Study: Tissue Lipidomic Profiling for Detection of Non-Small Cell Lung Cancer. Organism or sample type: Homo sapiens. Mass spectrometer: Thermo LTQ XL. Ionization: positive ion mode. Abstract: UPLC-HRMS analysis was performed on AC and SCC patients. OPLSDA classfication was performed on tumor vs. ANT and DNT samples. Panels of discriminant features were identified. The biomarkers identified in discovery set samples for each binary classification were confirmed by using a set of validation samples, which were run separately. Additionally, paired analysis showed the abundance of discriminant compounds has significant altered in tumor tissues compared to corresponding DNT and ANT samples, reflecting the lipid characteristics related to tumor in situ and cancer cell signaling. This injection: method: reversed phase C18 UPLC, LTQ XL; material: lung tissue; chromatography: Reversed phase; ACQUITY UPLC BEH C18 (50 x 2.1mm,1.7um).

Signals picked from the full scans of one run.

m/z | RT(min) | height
102.1276 | 0.14 | 2.0e5
102.1277 | 0.28 | 2.1e5
102.1277 | 0.37 | 2.0e5
132.1020 | 0.54 | 3.8e5
116.0705 | 0.54 | 3.4e5
296.2155 | 0.54 | 1.7e5
591.4221 | 0.54 | 1.1e5
221.1871 | 0.58 | 4.9e5
243.1847 | 0.58 | 2.7e5
247.2029 | 0.58 | 2.0e5
104.1091 | 0.58 | 1.8e5
140.0685 | 0.58 | 1.7e5
358.2024 | 0.58 | 1.5e5
116.0707 | 0.61 | 8.1e5
162.1131 | 0.61 | 7.7e5
137.0712 | 0.61 | 6.6e5
365.1590 | 0.61 | 6.3e5
175.0025 | 0.61 | 4.7e5
409.1851 | 0.61 | 4.1e5
321.1324 | 0.61 | 3.6e5
156.0427 | 0.61 | 2.5e5
159.0283 | 0.61 | 2.5e5
147.0768 | 0.61 | 2.5e5
453.2105 | 0.61 | 2.2e5
158.9646 | 0.61 | 2.0e5
305.1584 | 0.61 | 1.9e5
277.1061 | 0.61 | 1.9e5
112.8957 | 0.61 | 1.8e5
132.0771 | 0.61 | 1.6e5
162.1494 | 0.61 | 1.6e5
126.0221 | 0.61 | 1.4e5
174.9387 | 0.61 | 1.4e5
104.1107 | 0.61 | 1.2e5
104.1070 | 0.65 | 2.1e7
204.1240 | 0.65 | 1.2e6
118.0863 | 0.65 | 9.7e5
166.0869 | 0.65 | 4.7e5
135.0032 | 0.65 | 3.5e5
150.9773 | 0.65 | 2.0e5
106.9504 | 0.65 | 1.7e5
